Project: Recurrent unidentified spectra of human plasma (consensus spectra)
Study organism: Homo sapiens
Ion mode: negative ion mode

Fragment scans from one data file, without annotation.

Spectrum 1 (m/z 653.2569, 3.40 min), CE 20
326.1243=25,278.1033=8,266.1029=3,237.0958=4,236.0926=61,206.0816=4,165.0744=3,164.0714=100,101.0242=11

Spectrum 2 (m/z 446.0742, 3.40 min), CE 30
356.0421=6,310.0162=14,284.0205=16,236.0925=5,165.0746=4,164.0713=53,101.0239=4,96.9598=100

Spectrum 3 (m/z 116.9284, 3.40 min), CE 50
116.9283=4,99.9255=100

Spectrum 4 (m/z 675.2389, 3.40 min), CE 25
513.1854=6,495.1750=5,423.1539=11,351.1328=4,326.1241=12,278.1033=5,270.0746=4,258.0745=43,236.0925=49,206.0819=4,165.0745=4,164.0714=100,101.0241=11

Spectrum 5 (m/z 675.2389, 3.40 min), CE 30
423.1536=6,351.1322=4,270.0746=4,258.0745=37,236.0925=27,206.0817=3,165.0746=4,164.0713=100,101.0241=10

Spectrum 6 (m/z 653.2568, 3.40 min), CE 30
236.0926=15,165.0747=4,164.0713=100,101.0241=9

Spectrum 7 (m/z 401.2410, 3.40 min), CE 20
401.2401=100

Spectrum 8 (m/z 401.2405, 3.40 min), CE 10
401.2396=100

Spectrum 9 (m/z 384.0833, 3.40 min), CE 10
384.0826=100,326.1242=4,295.0544=1,294.0512=17,258.0746=4,248.9602=2,236.0923=3,222.0299=16,180.9721=1,164.0712=3,112.9850=3,57.9751=3

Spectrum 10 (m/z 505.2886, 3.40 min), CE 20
505.2875=100

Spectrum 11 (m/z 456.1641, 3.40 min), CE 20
456.1631=7,278.0859=12,277.0824=100

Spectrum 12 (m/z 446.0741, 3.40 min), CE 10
446.0731=100,400.0465=1,379.0347=1,378.0025=1,356.0419=17,326.1246=1,310.0161=13,284.0205=12,236.0921=1,164.0711=1,96.9594=5

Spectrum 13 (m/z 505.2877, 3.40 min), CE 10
505.2867=100

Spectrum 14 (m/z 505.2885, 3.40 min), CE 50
505.2874=19,487.2775=4,431.2512=8,297.1458=19,252.1719=5,213.0885=11,188.1127=7,187.1092=100,186.1251=6,170.0826=4,169.0987=14,168.1145=6,151.0883=4,143.1195=18,126.0563=4,83.0508=64,81.0351=7

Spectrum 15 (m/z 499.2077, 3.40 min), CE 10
499.2066=97,454.1511=4,453.2824=16,431.2497=4,96.9598=100

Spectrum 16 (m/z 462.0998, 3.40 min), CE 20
462.0985=4,394.1110=6,372.0070=9,338.0611=9,327.0650=12,326.0618=100,310.0069=8,308.0510=11,300.0464=4,270.0749=6,259.0779=8,258.0745=76,236.0922=15,232.0588=46,164.0713=25,112.9851=5

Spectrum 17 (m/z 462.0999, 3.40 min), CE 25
327.0658=5,326.0620=37,310.0067=10,308.0512=7,270.0747=7,259.0774=8,258.0745=100,240.0639=5,236.0924=13,233.0623=5,232.0588=44,165.0750=4,164.0714=45,152.9952=5,139.0007=6,112.9851=6,101.0239=4,96.9596=5

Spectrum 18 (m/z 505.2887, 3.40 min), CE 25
505.2876=100,297.1455=1

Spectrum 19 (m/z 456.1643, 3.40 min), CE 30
278.0863=13,277.0829=100,259.0723=5,233.0930=11,174.9560=6,148.0403=10

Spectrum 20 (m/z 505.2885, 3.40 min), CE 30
505.2875=100,487.2765=2,297.1458=3,187.1091=3

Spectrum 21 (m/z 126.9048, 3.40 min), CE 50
126.9047=100,83.9305=2,57.9754=2

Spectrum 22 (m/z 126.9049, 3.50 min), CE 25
126.9046=100,83.9306=1

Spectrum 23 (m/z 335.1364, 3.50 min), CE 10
335.1357=100,318.1093=3,301.0827=1,244.9276=3,221.0927=1,200.9651=2,188.9491=1,188.9125=1

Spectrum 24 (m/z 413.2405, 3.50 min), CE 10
413.2397=100,412.8618=1,412.7582=1

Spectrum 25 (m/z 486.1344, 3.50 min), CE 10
486.1334=100,439.8979=1,418.8595=2,350.9437=3,282.9566=1,175.0239=7,113.0236=10

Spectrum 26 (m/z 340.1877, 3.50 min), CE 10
340.1870=100,267.8923=1

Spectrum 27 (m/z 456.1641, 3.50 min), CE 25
278.0861=12,277.0825=100,174.9556=5

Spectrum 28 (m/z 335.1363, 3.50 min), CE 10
335.1355=100,318.1090=2,316.9280=1,316.8687=1,307.8949=1,301.0829=1,290.8890=2,289.8851=3,288.9348=2,278.8898=1,273.9072=3,272.9078=1,267.9321=1,266.9112=1,266.8036=1,245.8684=1,244.9445=2,244.9277=1,222.9996=1,208.9529=2,208.8511=2,200.9648=1,200.9543=1,190.0177=2,188.9487=3,188.9121=1,187.9332=1,57.9754=1

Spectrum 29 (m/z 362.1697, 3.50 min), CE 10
362.1690=100,344.8636=1,316.8542=1,307.8850=1,294.8855=1,290.8601=1,272.9229=1

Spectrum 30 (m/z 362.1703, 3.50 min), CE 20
362.1697=100,344.1591=1,307.8850=1,272.9239=1,262.8807=1,202.9287=1

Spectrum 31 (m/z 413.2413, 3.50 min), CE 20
413.2403=100,369.2129=1,336.2038=1

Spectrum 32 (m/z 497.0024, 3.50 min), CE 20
439.0208=5,438.0184=31,380.0395=7,379.0355=48,372.0071=4,361.0245=3,350.0288=5,349.0250=41,348.9898=13,347.9869=100,289.9814=18,184.9235=6,156.9285=4,146.9824=4,114.9180=6,57.9753=3

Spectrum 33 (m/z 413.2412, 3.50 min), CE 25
413.2405=100,369.2141=2,297.1454=2,225.1239=1,187.1089=2,83.0504=1

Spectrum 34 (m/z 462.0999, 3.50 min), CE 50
258.0743=12,240.0644=4,165.0749=7,164.0713=100,152.9172=8,147.0448=14,132.0816=4,96.9597=3,78.9586=5,71.0136=11,57.9753=3

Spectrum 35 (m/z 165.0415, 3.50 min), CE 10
165.0413=100,147.0447=1,136.9321=1

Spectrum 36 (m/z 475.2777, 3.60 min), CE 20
475.2768=100

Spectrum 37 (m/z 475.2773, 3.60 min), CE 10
475.2764=100,417.0095=1

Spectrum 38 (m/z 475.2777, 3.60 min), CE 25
475.2768=100,414.2245=1,349.0251=1,326.9779=1,304.1876=1,259.0858=1,57.9752=1

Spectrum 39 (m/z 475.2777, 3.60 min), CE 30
475.2768=100,457.2664=1,414.2244=3,349.0251=1,304.1877=5,259.0859=1,258.1452=1,126.9042=1,57.9753=1

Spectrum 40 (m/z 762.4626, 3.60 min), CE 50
591.3720=8,414.2251=11,396.2149=6,384.2147=3,358.1988=3,340.1885=3,304.1886=97,286.1780=37,268.1676=24,261.1462=4,256.1676=7,250.1567=4,244.1675=4,238.1572=4,230.1519=18,226.1569=5,213.1249=3,212.1413=9,200.1775=4,187.1098=7,186.1621=7,169.0992=12,144.0676=5,126.0571=5,100.0778=14,86.0258=6,83.0513=100,81.0356=15

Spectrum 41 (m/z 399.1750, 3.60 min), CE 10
399.1741=100,353.9888=1,189.0959=1,188.0924=22

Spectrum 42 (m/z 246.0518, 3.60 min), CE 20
246.0514=8,189.9490=4,189.0963=8,188.0928=100

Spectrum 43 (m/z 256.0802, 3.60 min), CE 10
256.0798=32,219.8451=6,189.0960=9,188.0924=100

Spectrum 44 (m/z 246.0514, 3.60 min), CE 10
246.0509=100,202.9798=2,200.0025=2,189.9486=4,189.0960=4,188.0924=49

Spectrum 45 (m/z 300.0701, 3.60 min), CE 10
300.0697=55,254.8558=4,211.0778=7,210.0743=100,188.0925=9,88.9878=28

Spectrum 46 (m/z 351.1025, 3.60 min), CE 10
351.1017=100,283.0687=1,278.9045=3

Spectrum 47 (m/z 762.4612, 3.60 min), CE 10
762.4598=100,716.4764=1,715.4711=2

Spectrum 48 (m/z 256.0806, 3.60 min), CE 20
219.8455=8,189.0964=10,188.0928=100

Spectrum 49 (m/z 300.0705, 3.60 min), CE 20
211.0784=7,210.0748=100,208.0593=6,188.0929=19,88.9883=36

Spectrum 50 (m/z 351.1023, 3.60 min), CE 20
351.1015=100,337.0815=2,336.0780=21,278.9040=3,146.9831=1

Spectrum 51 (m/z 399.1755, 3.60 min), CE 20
399.1750=15,189.0965=7,188.0930=100
